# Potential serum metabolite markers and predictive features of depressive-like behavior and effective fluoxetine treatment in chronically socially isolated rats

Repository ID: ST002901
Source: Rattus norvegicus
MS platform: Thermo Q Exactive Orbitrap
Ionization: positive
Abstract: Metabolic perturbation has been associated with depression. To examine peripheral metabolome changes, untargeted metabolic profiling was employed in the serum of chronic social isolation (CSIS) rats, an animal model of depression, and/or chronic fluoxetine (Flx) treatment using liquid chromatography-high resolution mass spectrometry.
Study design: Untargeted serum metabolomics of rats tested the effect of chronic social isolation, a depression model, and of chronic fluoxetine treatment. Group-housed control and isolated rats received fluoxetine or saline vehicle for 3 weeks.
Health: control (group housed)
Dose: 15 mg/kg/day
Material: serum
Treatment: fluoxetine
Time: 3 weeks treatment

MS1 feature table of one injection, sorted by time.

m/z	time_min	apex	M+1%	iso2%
196.0966	8.01	1.6e5	-	-
129.1384	8.01	1.6e5	-	-
157.1333	8.01	1.5e5	-	-
500.2751	8.01	1.1e5	-	-
79.0415	8.01	7.0e4	-	-
136.0755	8.01	5.8e4	-	-
208.1327	8.01	5.7e4	-	-
468.3076	8.06	9.5e5	-	-
618.3596	8.06	7.1e5	-	-
500.3029	8.06	5.8e5	28	-
452.2759	8.06	4.8e5	-	-
162.0546	8.06	2.7e5	-	-
64.0159	8.06	2.7e5	-	-
171.1125	8.06	2.6e5	-	-
110.0599	8.06	2.5e5	-	-
85.0759	8.06	1.5e5	-	-
263.1406	8.06	1.4e5	-	-
161.1070	8.06	1.1e5	-	-
209.0544	8.06	1.0e5	-	-
83.0487	8.06	7.9e4	-	-
140.0105	8.06	7.6e4	-	-
141.9831	8.06	7.5e4	-	-
103.9551	8.06	5.7e4	-	-
133.0618	8.06	4.6e4	-	-
182.9848	8.12	1.5e6	-	-
573.3020	8.12	9.5e5	-	-
102.0912	8.12	9.0e5	-	-
154.9899	8.12	4.7e5	-	-
138.9950	8.12	4.6e5	-	-
174.1262	8.12	3.8e5	-	-
139.9876	8.12	2.4e5	-	-
155.1176	8.12	2.3e5	-	-
184.9851	8.12	1.8e5	-	-
181.0140	8.12	1.7e5	-	-
141.9579	8.12	9.6e4	-	-
109.0222	8.12	8.9e4	-	-
180.9893	8.12	8.3e4	-	-
197.1281	8.17	1.0e6	-	-
840.5719	8.17	4.5e5	-	-
224.0112	8.17	2.8e5	-	-
